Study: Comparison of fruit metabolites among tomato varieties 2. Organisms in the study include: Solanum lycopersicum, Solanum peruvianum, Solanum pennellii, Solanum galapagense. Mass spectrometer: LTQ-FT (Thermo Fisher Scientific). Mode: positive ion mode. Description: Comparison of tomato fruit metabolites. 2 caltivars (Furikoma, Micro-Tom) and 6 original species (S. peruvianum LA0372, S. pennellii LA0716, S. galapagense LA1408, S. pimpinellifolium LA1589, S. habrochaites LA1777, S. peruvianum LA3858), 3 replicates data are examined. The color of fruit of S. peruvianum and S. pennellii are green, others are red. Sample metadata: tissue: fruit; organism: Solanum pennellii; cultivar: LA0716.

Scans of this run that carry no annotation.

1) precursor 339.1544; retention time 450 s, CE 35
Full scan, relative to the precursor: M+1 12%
160.089[999]
177.025[675]
321.288[40]
322.181[525]

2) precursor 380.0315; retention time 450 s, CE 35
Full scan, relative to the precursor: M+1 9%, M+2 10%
311.921[999]

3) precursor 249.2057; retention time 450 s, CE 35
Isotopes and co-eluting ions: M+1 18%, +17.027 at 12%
101.007[70]
114.962[339]
117.128[147]
173.041[999]
175.080[82]
230.999[99]

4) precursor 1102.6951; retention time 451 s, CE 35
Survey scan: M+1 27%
339.142[81]
485.157[98]
486.313[253]
514.253[44]
598.201[41]
599.157[43]
607.125[91]
608.284[127]
632.356[41]
647.302[231]
648.261[370]
665.331[661]
666.308[999]
745.949[48]
874.557[46]
892.486[52]
893.390[110]
971.246[100]
989.565[41]
1044.405[388]
1074.622[70]
1084.601[529]

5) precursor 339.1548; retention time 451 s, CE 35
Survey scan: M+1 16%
160.114[999]
177.063[723]
322.166[441]

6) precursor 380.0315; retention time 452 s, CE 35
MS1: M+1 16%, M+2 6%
311.923[999]

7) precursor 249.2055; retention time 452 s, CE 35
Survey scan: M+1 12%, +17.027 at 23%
101.132[63]
117.050[138]
173.076[999]
175.066[94]
231.053[80]
232.170[49]

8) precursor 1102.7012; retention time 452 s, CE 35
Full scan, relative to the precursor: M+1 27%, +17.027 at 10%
339.211[45]
340.218[63]
485.315[171]
486.314[176]
487.264[90]
504.215[52]
505.299[48]
514.299[50]
537.123[44]
599.353[49]
607.309[53]
608.382[82]
632.857[41]
647.300[149]
648.327[224]
665.245[644]
666.345[999]
835.255[40]
892.292[99]
893.317[61]
971.255[54]
989.425[83]
1044.379[378]
1084.556[407]

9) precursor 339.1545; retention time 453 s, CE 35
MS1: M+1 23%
160.098[999]
177.073[686]
322.049[565]

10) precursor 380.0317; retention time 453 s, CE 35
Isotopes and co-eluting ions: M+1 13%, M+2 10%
311.900[999]

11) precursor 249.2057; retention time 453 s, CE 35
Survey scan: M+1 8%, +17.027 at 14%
101.075[54]
115.010[324]
117.032[113]
173.030[999]
175.179[55]
231.065[81]

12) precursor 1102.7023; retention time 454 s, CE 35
339.172[45]
485.341[143]
486.248[169]
487.344[42]
504.180[44]
514.147[50]
608.301[81]
633.337[55]
647.365[202]
648.377[224]
665.223[622]
666.261[999]
834.264[49]
892.311[82]
893.180[58]
971.402[81]
989.599[42]
1044.488[291]
1074.553[49]
1084.565[403]

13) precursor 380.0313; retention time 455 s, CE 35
311.924[999]

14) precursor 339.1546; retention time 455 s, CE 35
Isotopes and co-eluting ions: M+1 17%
160.098[999]
177.090[696]
321.190[49]
322.112[573]

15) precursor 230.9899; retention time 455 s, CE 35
132.085[136]
142.171[46]
145.015[57]
146.893[92]
157.171[56]
157.877[88]
159.011[107]
171.178[43]
184.978[999]
190.016[67]
203.150[83]
212.204[337]
213.143[314]
215.249[105]

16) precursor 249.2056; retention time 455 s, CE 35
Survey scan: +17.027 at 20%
101.021[66]
114.979[354]
117.004[166]
173.030[999]
174.987[91]
231.033[91]

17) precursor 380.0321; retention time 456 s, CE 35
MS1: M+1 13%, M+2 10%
311.916[999]
335.965[40]

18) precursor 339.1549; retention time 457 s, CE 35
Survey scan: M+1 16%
160.128[999]
177.052[651]
322.056[575]

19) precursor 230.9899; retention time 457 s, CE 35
115.054[94]
142.875[63]
148.117[57]
154.968[47]
156.039[61]
158.176[53]
158.944[162]
159.884[55]
166.064[90]
167.935[42]
169.008[166]
169.952[85]
173.010[187]
183.909[152]
184.982[423]
195.065[155]
213.147[999]
214.010[183]

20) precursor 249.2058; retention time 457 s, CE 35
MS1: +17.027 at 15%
114.975[334]
117.039[152]
173.097[999]
174.981[60]
231.033[91]

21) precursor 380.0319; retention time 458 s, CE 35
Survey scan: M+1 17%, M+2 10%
311.953[999]
335.979[40]

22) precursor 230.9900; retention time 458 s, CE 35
141.026[64]
142.181[458]
147.150[715]
156.132[73]
173.064[414]
184.984[734]
187.078[291]
195.970[125]
199.120[182]
203.205[132]
213.073[999]
214.119[447]

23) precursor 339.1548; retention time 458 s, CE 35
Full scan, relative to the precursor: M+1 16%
160.106[999]
177.078[711]
321.255[47]
322.108[554]

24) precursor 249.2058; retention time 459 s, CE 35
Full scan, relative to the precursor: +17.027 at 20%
101.013[55]
115.122[222]
117.151[110]
173.064[999]
175.041[77]
231.106[125]

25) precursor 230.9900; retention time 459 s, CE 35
107.137[164]
144.099[188]
173.100[242]
184.013[784]
185.070[786]
201.129[522]
202.992[598]
211.068[170]
213.243[999]

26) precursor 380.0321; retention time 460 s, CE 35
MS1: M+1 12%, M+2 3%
311.972[999]
336.017[48]

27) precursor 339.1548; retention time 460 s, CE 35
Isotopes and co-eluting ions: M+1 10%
160.113[999]
177.102[703]
321.334[53]
322.128[553]

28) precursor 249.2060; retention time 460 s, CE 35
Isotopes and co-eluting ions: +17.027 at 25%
101.100[66]
115.066[340]
117.059[142]
173.121[999]
175.125[85]
231.113[90]

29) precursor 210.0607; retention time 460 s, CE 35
175.102[48]
192.907[999]

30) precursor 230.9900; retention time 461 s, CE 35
111.113[120]
114.955[69]
124.988[62]
127.100[56]
143.082[90]
184.945[172]
199.117[92]
202.855[67]
213.123[999]
216.035[115]
